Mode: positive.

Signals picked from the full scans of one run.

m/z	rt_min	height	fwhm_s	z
130.969	0.06	5.6e1	3	-
130.969	0.28	5.5e1	7	-
141.959	0.49	1.5e2	21	-
146.163	0.68	9.8e1	5	-
644.849	0.70	5.5e1	3	-
557.853	0.70	5.4e1	3	-
109.999	0.71	7.6e2	3	-
223.987	0.71	3.9e2	4	-
200.973	0.71	2.9e2	5	-
671.835	0.71	1.7e2	4	-
669.831	0.71	1.7e2	4	-
225.988	0.71	1.6e2	4	-
224.991	0.71	1.5e2	4	-
114.988	0.71	1.4e2	4	-
299.901	0.71	1.2e2	4	-
672.823	0.71	1.1e2	4	-
268.949	0.71	1.1e2	3	-
414.885	0.71	9.8e1	3	-
383.930	0.71	9.0e1	3	-
415.876	0.71	8.3e1	4	-
700.790	0.71	7.1e1	3	-
441.877	0.71	6.7e1	4	-
270.947	0.71	6.1e1	4	-
555.853	0.71	5.8e1	3	-
411.921	0.71	5.3e1	3	-
112.006	0.72	2.9e2	4	-
111.010	0.72	2.8e2	4	-
254.942	0.72	2.5e2	5	-
413.880	0.72	1.8e2	3	-
639.875	0.72	1.6e2	4	-
382.929	0.72	1.5e2	4	-
641.873	0.72	1.5e2	4	-
670.827	0.72	1.4e2	3	-
112.969	0.72	1.3e2	4	-
183.964	0.72	1.2e2	4	-
384.925	0.72	1.1e2	3	-
202.972	0.72	1.1e2	4	-
214.917	0.72	1.0e2	4	-
201.975	0.72	1.0e2	4	-
444.830	0.72	9.1e1	4	-
244.870	0.72	6.4e1	4	-
702.780	0.72	6.3e1	4	-
256.941	0.72	6.0e1	3	-
701.788	0.72	5.9e1	3	-
140.961	0.73	3.0e2	5	-
184.962	0.73	1.3e2	4	-
128.020	0.73	1.3e2	4	-
642.874	0.73	1.2e2	4	-
151.036	0.73	1.1e2	4	-
385.914	0.73	8.1e1	4	-
215.915	0.73	6.4e1	4	-
269.945	0.73	5.2e1	4	-
510.779	0.77	7.3e1	3	-
276.874	0.77	7.0e1	3	-
526.752	0.78	3.3e2	3	-
610.710	0.78	1.1e2	3	-
358.835	0.78	9.3e1	4	-
700.633	0.79	1.6e2	3	-
884.532	0.79	1.5e2	2	-
886.526	0.79	1.4e2	3	-
784.594	0.79	1.2e2	3	-
466.725	0.79	1.2e2	2	-
444.792	0.79	1.0e2	3	-
954.518	0.79	9.6e1	3	-
1130.437	0.79	7.9e1	2	-
1056.454	0.79	7.5e1	2	-
960.494	0.79	7.0e1	2	-
290.843	0.79	3.0e3	3	-
206.879	0.79	1.8e3	3	-
122.922	0.79	1.1e3	4	-
292.846	0.79	1.0e3	3	-
542.726	0.79	8.8e2	3	-
458.766	0.79	7.9e2	3	-
208.885	0.79	5.5e2	3	-
544.724	0.79	4.4e2	3	-
632.645	0.79	3.5e2	2	-
124.924	0.79	2.2e2	3	-
800.565	0.79	1.9e2	2	-
294.845	0.79	1.3e2	3	-
546.728	0.79	1.1e2	2	-
952.510	0.79	9.8e1	3	-
1120.439	0.79	8.7e1	2	-
720.600	0.79	8.5e1	3	-
1300.358	0.79	5.8e1	3	-
882.541	0.79	5.7e1	2	-
448.746	0.80	1.1e2	4	-
185.031	0.83	1.0e3	2	-
175.119	0.83	2.3e2	3	-
105.114	0.83	1.1e2	3	-
296.065	0.83	8.1e1	3	-
446.757	0.84	1.1e2	3	-
130.044	0.85	6.1e2	3	-
147.075	0.85	5.9e2	4	-
258.109	0.85	1.7e2	3	-
174.893	0.85	1.6e2	5	-
305.138	0.85	9.5e1	3	-
148.056	0.85	6.3e2	4	-
131.053	0.85	7.4e1	4	-
120.064	0.85	7.3e1	3	-
104.069	0.86	2.3e2	2	-
